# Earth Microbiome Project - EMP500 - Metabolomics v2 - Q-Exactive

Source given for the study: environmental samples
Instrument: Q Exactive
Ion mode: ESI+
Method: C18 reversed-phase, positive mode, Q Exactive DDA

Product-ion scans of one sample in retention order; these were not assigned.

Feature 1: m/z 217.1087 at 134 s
m/e,Relative intensity
73.908,0.058
142.049,0.056
158.030,0.105
189.113,0.114
217.109,1.000

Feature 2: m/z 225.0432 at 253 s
m/e,Relative intensity
56.965,0.109
90.007,0.029
207.032,0.081
225.043,1.000

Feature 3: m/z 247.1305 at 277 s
m/e,Relative intensity
62.911,0.043
124.087,1.000
150.068,0.050
198.150,0.056
247.130,0.264

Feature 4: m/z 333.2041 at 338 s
m/e,Relative intensity
67.055,0.075
81.070,0.074
95.086,0.062
101.060,0.118
105.070,0.094
117.069,0.056
129.054,0.076
147.117,0.068
157.102,0.058
189.163,0.081
301.216,0.119
315.195,0.089
315.229,0.055
333.204,1.000

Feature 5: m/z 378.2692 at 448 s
m/e,Relative intensity
113.080,0.037
237.159,0.134
316.176,0.044
329.743,0.039
378.270,1.000

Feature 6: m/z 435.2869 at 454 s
m/e,Relative intensity
53.903,0.040
80.948,0.115
367.222,1.000
435.281,0.799

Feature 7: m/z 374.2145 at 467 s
m/e,Relative intensity
74.940,0.037
146.027,0.058
374.214,1.000

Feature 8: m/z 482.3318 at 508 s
m/e,Relative intensity
230.244,0.093
294.891,0.110
446.309,0.217
464.321,1.000
482.332,0.310

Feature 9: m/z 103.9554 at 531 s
m/e,Relative intensity
58.066,0.112
60.081,0.774
62.929,1.000

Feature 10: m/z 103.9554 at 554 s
m/e,Relative intensity
58.065,0.061
60.081,0.350
62.929,1.000

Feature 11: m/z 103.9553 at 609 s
m/e,Relative intensity
51.076,0.043
60.081,0.198
62.929,1.000

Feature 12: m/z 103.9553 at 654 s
m/e,Relative intensity
60.081,0.087
62.929,1.000
84.992,0.030
103.955,0.039

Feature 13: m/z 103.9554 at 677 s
m/e,Relative intensity
60.081,0.041
62.929,1.000

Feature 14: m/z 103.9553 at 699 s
m/e,Relative intensity
60.081,0.045
62.929,1.000

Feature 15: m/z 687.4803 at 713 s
m/e,Relative intensity
124.938,0.065
151.985,0.454
169.995,1.000
185.799,0.053
211.756,0.067
330.003,0.057
399.230,0.058
485.969,0.071
581.106,0.062
660.918,0.064
687.481,0.296

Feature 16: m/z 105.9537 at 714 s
m/e,Relative intensity
60.987,0.037
64.928,1.000
78.997,0.070
97.008,0.587
99.003,0.052

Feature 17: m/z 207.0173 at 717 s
m/e,Relative intensity
115.964,1.000
116.972,0.051
133.974,0.419
156.990,0.036
165.991,0.077
184.001,0.140

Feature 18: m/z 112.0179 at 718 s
m/e,Relative intensity
70.942,1.000
71.940,0.066
88.004,0.112
88.952,0.465
89.002,0.889
97.009,0.045
98.007,0.478
106.963,0.092

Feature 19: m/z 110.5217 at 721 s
m/e,Relative intensity
72.937,0.051
77.999,0.162
87.004,1.000
88.004,0.137
96.009,0.060
97.009,0.050

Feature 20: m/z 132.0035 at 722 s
m/e,Relative intensity
62.929,0.199
72.937,1.000
88.004,0.475
89.002,0.207
90.903,0.288
90.948,0.512
97.009,0.264
98.007,0.122
99.003,0.245
108.958,0.116
113.964,0.583
115.964,0.103
121.966,0.165
122.019,0.523

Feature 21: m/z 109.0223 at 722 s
m/e,Relative intensity
67.935,0.467
68.943,0.033
72.937,0.094
77.001,0.087
77.999,0.108
86.006,0.837
87.004,1.000
90.948,0.064
95.012,0.082
96.009,0.103

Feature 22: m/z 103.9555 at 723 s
m/e,Relative intensity
60.987,0.065
62.929,0.427
78.997,0.158
97.008,1.000
99.003,0.070

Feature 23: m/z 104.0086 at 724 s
m/e,Relative intensity
60.987,0.063
62.929,0.345
78.997,0.170
97.008,1.000
99.003,0.062

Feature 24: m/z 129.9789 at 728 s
m/e,Relative intensity
70.942,0.060
77.999,0.097
86.006,0.057
87.004,1.000
88.953,0.121
96.009,0.088
97.008,0.077
106.963,0.030
111.968,0.055
113.964,0.268
129.979,0.032

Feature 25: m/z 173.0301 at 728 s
m/e,Relative intensity
90.903,0.111
99.003,0.104
122.019,0.571
131.930,0.070
131.975,0.072
132.003,0.135
149.940,0.205
149.984,0.050
150.014,1.000
167.951,0.035

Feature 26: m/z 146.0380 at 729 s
m/e,Relative intensity
62.929,0.081
64.927,0.162
97.007,0.190
102.989,0.064
103.956,0.047
105.954,0.047
118.967,0.211
119.975,0.062
121.966,0.269
122.019,1.000
122.971,0.186
123.023,0.702
123.964,0.580
124.015,0.323

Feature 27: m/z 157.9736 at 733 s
m/e,Relative intensity
75.936,0.039
78.997,0.036
97.008,0.416
106.992,0.430
111.968,0.046
116.961,0.043
125.002,1.000
134.972,0.054

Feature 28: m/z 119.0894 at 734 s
m/e,Relative intensity
59.069,0.048
59.073,0.028
59.931,0.250
60.077,0.050
76.933,0.035
77.934,0.065
78.931,0.051
90.948,0.027
95.944,0.048
96.940,0.024
97.007,0.123
100.957,0.023
105.092,0.022
119.090,1.000
